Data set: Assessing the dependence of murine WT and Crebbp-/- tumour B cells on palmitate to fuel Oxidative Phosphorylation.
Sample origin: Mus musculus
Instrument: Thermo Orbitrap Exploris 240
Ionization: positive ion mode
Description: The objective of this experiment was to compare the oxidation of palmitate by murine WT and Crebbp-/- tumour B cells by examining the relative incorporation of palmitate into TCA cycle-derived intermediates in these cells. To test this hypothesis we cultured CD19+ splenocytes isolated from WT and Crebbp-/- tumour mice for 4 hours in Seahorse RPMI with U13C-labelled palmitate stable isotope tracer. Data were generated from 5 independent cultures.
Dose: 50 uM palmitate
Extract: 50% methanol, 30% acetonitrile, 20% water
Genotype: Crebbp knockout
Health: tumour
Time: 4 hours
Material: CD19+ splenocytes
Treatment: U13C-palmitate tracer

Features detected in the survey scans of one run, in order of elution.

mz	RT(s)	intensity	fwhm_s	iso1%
584.759	926	5.9e4	4	-
624.777	926	5.6e4	6	-
726.795	926	5.4e4	6	-
306.858	927	6.3e5	7	-
372.830	927	3.0e5	7	-
350.848	927	3.0e5	7	-
558.831	927	1.4e5	7	-
680.770	927	1.2e5	5	-
434.830	927	1.2e5	6	-
580.813	927	1.1e5	6	-
496.831	927	1.1e5	6	-
702.752	927	9.7e4	5	-
764.752	927	8.2e4	6	-
786.734	927	7.4e4	4	-
618.769	927	6.5e4	7	-
848.734	927	5.4e4	5	-
388.804	928	2.1e5	9	-
428.797	928	1.4e5	6	-
212.088	928	1.2e5	18	-
596.787	928	1.2e5	7	-
328.866	928	1.0e5	9	-
494.768	928	1.0e5	6	-
412.849	928	9.9e4	7	-
534.787	928	9.3e4	7	-
308.856	928	9.1e4	7	-
472.786	928	8.9e4	5	-
510.742	928	8.3e4	7	-
780.726	928	8.1e4	5	-
718.726	928	7.6e4	5	-
802.708	928	6.3e4	5	-
634.744	928	5.9e4	7	-
612.761	929	1.6e5	8	-
574.805	929	1.6e5	7	-
80.954	929	1.4e5	15	-
428.822	929	1.3e5	9	-
450.804	929	1.2e5	7	-
696.744	929	1.2e5	6	-
512.805	929	9.5e4	7	-
796.700	929	8.5e4	5	-
444.771	929	8.2e4	10	-
284.876	929	7.5e4	8	-
550.761	929	6.2e4	8	-
200.894	930	1.1e6	14	-
178.873	930	7.9e5	4	-
366.822	930	2.6e5	9	-
202.892	930	1.7e5	9	-
528.779	930	1.1e5	18	-
324.830	930	1.0e5	21	-
488.760	930	7.9e4	8	-
734.700	930	7.3e4	7	-
368.820	930	5.6e4	9	-
266.152	930	5.5e4	22	-
322.832	931	4.7e5	21	-
404.778	931	1.5e5	19	-
712.718	931	1.2e5	18	-
466.778	931	1.2e5	19	-
812.674	931	9.0e4	16	27
750.673	931	7.9e4	15	31
650.717	931	7.5e4	8	-
526.716	931	6.6e4	17	-
504.734	931	6.1e4	16	-
382.796	932	3.0e5	16	-
360.814	932	1.7e5	12	-
590.779	932	1.6e5	19	-
344.840	932	1.4e5	18	-
260.858	932	1.0e5	10	-
566.735	932	7.0e4	17	-
690.736	932	5.4e4	17	-
216.868	933	1.1e6	11	-
300.812	933	3.1e5	13	-
218.866	933	2.4e5	10	-
628.735	933	1.6e5	17	-
728.692	933	1.4e5	13	32
340.804	933	9.6e4	16	-
384.794	933	8.5e4	17	-
96.928	934	7.4e5	10	-
232.842	934	3.8e5	8	-
338.806	934	3.6e5	16	-
421.174	934	3.5e5	42	-
252.049	934	2.5e5	16	-
444.796	934	1.6e5	16	-
544.753	934	1.3e5	14	-
482.752	934	1.1e5	13	-
138.919	934	8.5e4	10	-
180.872	934	8.1e4	10	-
666.691	934	7.6e4	14	-
608.751	934	6.9e4	14	-
460.745	934	6.4e4	18	-
624.725	934	6.4e4	11	-
737.678	934	5.6e4	9	-
298.814	935	1.0e6	12	-
606.753	935	1.7e5	14	-
460.770	935	1.7e5	12	-
316.786	935	1.1e5	10	-
234.840	935	1.0e5	8	-
232.040	935	9.0e4	39	-
560.727	935	8.3e4	10	-
522.771	935	8.3e4	11	-
462.768	935	8.1e4	7	-
646.707	935	7.6e4	13	44
414.744	935	5.8e4	10	-
338.832	935	5.4e4	8	-
314.788	935	3.2e5	10	-
354.780	935	2.2e5	11	-
398.770	935	1.9e5	12	-
622.727	935	1.5e5	10	-
198.923	935	1.4e5	18	-
276.832	935	1.2e5	8	-
660.683	935	1.0e5	11	-
828.648	935	8.5e4	12	-
356.778	935	7.6e4	12	-
746.664	935	7.5e4	9	60
844.622	935	7.0e4	9	40
582.709	935	6.8e4	12	-
662.681	935	6.7e4	10	57
370.754	935	6.6e4	7	-
706.710	935	6.5e4	13	-
436.726	935	6.4e4	10	-
288.007	935	6.3e4	16	-
638.701	935	5.7e4	9	-
830.646	935	5.6e4	11	44
243.981	936	2.8e5	16	-
420.752	936	1.3e5	13	-
744.666	936	1.2e5	10	-
376.788	936	1.2e5	8	-
422.177	936	7.6e4	41	-
476.744	936	7.4e4	8	-
400.768	936	7.1e4	10	-
332.162	936	6.8e4	20	-
782.621	936	6.7e4	11	-
498.726	936	6.7e4	10	-
520.708	936	6.3e4	12	-
760.640	936	5.8e4	8	-
644.709	937	1.8e5	12	-
94.929	937	9.9e4	5	-
766.648	937	9.4e4	13	-
682.665	937	6.6e4	10	-
168.946	938	1.4e5	7	-
277.095	938	1.1e5	27	-
194.118	939	1.0e6	5	-
214.091	945	1.1e6	27	-
104.071	945	1.0e6	9	-
144.927	945	7.1e5	5	-
194.085	945	5.9e5	25	-
196.878	945	6.2e4	24	-
250.892	947	7.2e5	17	-
128.954	947	5.6e5	14	-
290.884	947	4.1e5	9	-
306.858	947	4.0e5	14	-
372.830	947	1.9e5	11	-
350.848	947	1.8e5	13	-
356.856	947	1.6e5	8	-
334.874	947	1.4e5	15	-
412.823	947	1.1e5	5	-
396.849	947	9.3e4	4	-
558.831	947	8.6e4	11	-
428.797	947	7.3e4	14	-
580.813	947	6.6e4	7	-
478.794	947	6.5e4	4	-
434.830	947	6.4e4	9	-
318.900	947	6.1e4	4	-
664.796	947	6.0e4	5	-
312.892	947	6.0e4	14	-
518.813	947	5.7e4	10	-
542.857	947	5.6e4	5	-
702.752	947	5.3e4	7	-
160.901	948	1.0e6	4	-
214.091	949	1.1e6	4	-
300.841	949	6.4e4	23	-
218.860	949	5.5e4	16	-
710.078	950	8.2e4	13	-
112.087	951	9.9e5	29	-
218.892	951	5.5e4	18	-
104.071	952	1.1e6	9	-
194.085	952	7.1e5	9	-
228.007	954	6.8e4	48	-
180.904	955	1.1e5	23	-
242.878	955	5.9e4	23	-
252.049	956	2.0e5	15	-
218.895	956	1.2e5	26	-
234.870	956	6.1e4	23	-
258.852	956	6.0e4	19	-
284.867	957	8.4e4	24	-
242.911	957	6.6e4	21	-
312.026	957	6.3e4	26	-
202.886	957	5.6e4	27	-
272.033	957	5.3e4	40	-
377.997	957	5.3e4	20	-
194.118	958	1.1e6	9	-
234.918	958	3.7e5	7	-
168.946	958	2.6e5	33	-
274.910	958	2.1e5	4	-
340.882	958	9.2e4	4	-
418.857	958	6.8e4	3	-
308.882	958	6.1e4	21	-
202.918	960	8.7e4	32	-
178.903	960	7.9e4	30	-
828.424	960	6.1e4	10	-
252.049	962	1.9e5	19	-
709.935	964	9.0e4	32	-
